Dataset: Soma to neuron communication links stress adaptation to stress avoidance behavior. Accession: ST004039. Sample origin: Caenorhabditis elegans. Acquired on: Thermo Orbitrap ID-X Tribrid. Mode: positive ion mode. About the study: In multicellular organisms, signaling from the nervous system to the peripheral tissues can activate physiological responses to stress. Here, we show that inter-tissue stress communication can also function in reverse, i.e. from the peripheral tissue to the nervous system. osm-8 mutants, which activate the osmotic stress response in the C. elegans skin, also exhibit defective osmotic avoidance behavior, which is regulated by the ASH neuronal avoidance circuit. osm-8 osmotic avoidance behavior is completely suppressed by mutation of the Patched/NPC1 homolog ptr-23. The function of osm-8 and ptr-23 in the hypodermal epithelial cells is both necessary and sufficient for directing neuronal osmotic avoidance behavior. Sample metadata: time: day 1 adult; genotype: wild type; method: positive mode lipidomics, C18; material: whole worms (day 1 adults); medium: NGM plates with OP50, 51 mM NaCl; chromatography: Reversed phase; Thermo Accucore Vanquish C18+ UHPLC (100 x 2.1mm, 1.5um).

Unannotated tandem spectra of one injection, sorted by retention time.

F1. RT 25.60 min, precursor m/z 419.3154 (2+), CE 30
strong (>30%): 149.0231 619.7646

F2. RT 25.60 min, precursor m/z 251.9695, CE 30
strong (>30%): 50.5246 58.2069 64.1118 102.1276 231.8672
medium (5-30%): 55.2314

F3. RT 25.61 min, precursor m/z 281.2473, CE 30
strong (>30%): 67.9962 104.9922 125.8310
medium (5-30%): 113.0649

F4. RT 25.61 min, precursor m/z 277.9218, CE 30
strong (>30%): 107.9668
medium (5-30%): 50.4527 51.5088 52.0849 57.4320 82.6892 146.1543 159.4819

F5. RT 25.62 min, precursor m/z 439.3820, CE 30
strong (>30%): 63.8901 89.0598 102.0408 198.1407 434.7168

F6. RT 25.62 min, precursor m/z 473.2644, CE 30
strong (>30%): 59.0602
medium (5-30%): 111.1405 384.7130

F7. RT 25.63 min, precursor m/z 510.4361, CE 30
strong (>30%): 108.1012 126.9383 147.1282 155.0084 361.9676 498.1699

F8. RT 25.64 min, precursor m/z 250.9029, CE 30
strong (>30%): 80.9477 107.9668 118.1218 132.1380 133.1420
medium (5-30%): 50.9546 58.8950

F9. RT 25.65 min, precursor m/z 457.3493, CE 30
strong (>30%): 457.3500
medium (5-30%): 194.9382

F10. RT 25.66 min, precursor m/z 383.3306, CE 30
strong (>30%): 383.3290
medium (5-30%): 53.2411

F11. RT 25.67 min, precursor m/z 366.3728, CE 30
strong (>30%): 59.6295 175.2971 279.0936 366.3755

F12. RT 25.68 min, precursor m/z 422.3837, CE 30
strong (>30%): 56.5420 172.0309 172.1431

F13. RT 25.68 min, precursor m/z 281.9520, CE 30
strong (>30%): 60.4088 62.1990 104.9921 180.3139

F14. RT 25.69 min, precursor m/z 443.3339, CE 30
strong (>30%): 443.3318
medium (5-30%): 259.0464 299.8563 309.9391

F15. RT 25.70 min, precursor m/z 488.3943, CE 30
strong (>30%): 88.1121 96.0328 282.0927

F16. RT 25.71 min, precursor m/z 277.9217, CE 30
strong (>30%): 107.9665
medium (5-30%): 80.1383 97.2834 146.1543 270.6339

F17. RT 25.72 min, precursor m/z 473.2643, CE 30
strong (>30%): 59.0603
medium (5-30%): 58.2271 62.3942 70.8524 92.6318 131.7253 348.4914 360.6470

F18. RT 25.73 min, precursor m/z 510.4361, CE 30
strong (>30%): 112.9867 133.0865 185.8997 453.4762

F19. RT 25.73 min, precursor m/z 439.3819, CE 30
strong (>30%): 50.9855 89.0598 133.0863 134.0757 336.7677

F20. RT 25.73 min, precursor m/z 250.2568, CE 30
strong (>30%): 107.9666 118.1226 132.1386 133.1419
medium (5-30%): 225.8860

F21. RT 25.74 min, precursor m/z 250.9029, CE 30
strong (>30%): 118.1222 119.1261 132.1386 133.1414
medium (5-30%): 107.9668

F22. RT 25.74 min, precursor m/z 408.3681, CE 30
strong (>30%): 184.0997 215.0509 238.7754 238.8128

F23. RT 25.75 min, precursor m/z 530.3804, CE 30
strong (>30%): 71.4102 155.3381 181.3970 363.9508

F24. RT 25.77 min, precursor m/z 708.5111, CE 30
strong (>30%): 495.2682 551.3313 607.3929 663.4534
medium (5-30%): 100.9347 498.2069

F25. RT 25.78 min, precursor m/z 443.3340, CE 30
strong (>30%): 443.3340
medium (5-30%): 51.9821 53.0494 91.0240 202.2041 340.9563

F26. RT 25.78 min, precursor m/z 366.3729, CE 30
strong (>30%): 187.7919 366.3724

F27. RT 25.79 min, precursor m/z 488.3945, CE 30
strong (>30%): 173.0510 273.8600 466.5449

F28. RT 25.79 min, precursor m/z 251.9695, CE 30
strong (>30%): 102.1277
medium (5-30%): 72.9285 85.9039 95.0463

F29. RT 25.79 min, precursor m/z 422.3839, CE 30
strong (>30%): 50.9974 74.0297 225.8447 246.8851

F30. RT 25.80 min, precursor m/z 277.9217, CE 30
strong (>30%): 107.9668
medium (5-30%): 95.1332 106.9525 123.0376 140.0195 146.1532 170.0253 213.9249

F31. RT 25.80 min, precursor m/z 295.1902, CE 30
strong (>30%): 51.4865 113.9240 115.4772 148.7575 212.1551 292.4015

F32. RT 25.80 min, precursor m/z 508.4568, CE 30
strong (>30%): 63.0559 88.1119 118.1225 128.0966 331.3832 366.0087 484.6749

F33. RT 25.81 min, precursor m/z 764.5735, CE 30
strong (>30%): 102.1275
weak (<5%): 94.9900 151.9088 402.6887

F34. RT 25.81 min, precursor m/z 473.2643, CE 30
strong (>30%): 59.0602
medium (5-30%): 101.9207 105.8776 115.9219 162.1679

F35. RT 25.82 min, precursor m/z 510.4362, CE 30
strong (>30%): 68.3160 71.0094 79.0704 242.6550

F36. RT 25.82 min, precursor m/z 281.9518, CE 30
strong (>30%): 53.0405 104.9925 149.1814

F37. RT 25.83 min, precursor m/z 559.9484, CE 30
strong (>30%): 543.9072

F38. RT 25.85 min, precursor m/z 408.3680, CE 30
strong (>30%): 54.0527 59.1695 78.1457 92.1863 114.7462 115.7862

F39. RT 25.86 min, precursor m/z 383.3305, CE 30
strong (>30%): 383.3291
medium (5-30%): 81.4092

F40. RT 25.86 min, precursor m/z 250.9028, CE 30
strong (>30%): 80.9479 107.9670 118.1227 119.1262 132.1385 133.1420
medium (5-30%): 120.9184

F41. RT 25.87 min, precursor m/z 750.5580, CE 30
strong (>30%): 88.1119
weak (<5%): 90.8679 113.2382 116.7763 177.3343 216.4433

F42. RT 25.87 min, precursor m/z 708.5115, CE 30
strong (>30%): 102.0365 453.9065 495.2659 551.3268 607.3876
medium (5-30%): 82.0183 126.0439

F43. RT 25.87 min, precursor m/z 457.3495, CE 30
strong (>30%): 239.0449 457.3519
medium (5-30%): 68.9712 83.9427 103.8957 214.8288 436.9594

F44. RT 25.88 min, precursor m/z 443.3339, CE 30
strong (>30%): 443.3365
medium (5-30%): 66.9156 149.9104 225.9182

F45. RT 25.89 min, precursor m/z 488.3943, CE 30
strong (>30%): 74.2862 113.9098 203.8978 219.2878

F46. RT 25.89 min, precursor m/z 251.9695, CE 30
strong (>30%): 102.1276
medium (5-30%): 58.1776 88.1126

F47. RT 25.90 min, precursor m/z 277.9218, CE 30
strong (>30%): 107.9665 146.1542
medium (5-30%): 90.0330 95.0923

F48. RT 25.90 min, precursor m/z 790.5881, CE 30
strong (>30%): 89.0595 133.0865 383.8142 433.7278

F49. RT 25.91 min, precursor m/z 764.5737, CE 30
strong (>30%): 102.1276
weak (<5%): 106.9846 170.2115 305.3083 549.2231 564.0546

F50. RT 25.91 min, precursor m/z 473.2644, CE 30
strong (>30%): 59.0603
medium (5-30%): 55.1138 59.8027 66.2861 91.5824 91.6073 93.3491 165.4414 263.6454

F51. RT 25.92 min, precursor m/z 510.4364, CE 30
strong (>30%): 67.2415 68.2098 132.2153 143.7764 372.7584

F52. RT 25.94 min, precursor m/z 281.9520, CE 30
strong (>30%): 57.7695 62.3385 104.9923 219.2132

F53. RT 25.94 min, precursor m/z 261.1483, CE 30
strong (>30%): 197.4270

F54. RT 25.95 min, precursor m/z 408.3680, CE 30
strong (>30%): 77.0855 144.0902 239.9097 271.8651 290.1318

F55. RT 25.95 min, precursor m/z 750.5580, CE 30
strong (>30%): 88.1119
weak (<5%): 96.1099 130.9089 225.9846 716.4533

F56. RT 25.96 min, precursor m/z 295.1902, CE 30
strong (>30%): 53.7667 62.8882 63.7408 72.8601 89.4916 97.2786 132.3517 184.3457 202.5710

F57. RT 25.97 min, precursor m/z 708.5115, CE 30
strong (>30%): 495.2683 551.3321 607.3951
medium (5-30%): 183.8421 266.9903 327.3024

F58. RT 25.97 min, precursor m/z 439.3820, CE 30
strong (>30%): 62.9973 86.0377 88.1125 108.0918

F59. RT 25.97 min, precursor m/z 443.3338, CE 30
strong (>30%): 443.3351
medium (5-30%): 61.9051 86.9400 151.8365 283.0650

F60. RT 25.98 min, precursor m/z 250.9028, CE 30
strong (>30%): 107.9666 118.1228 119.1262 132.1383 133.1420
medium (5-30%): 70.0243 221.2021
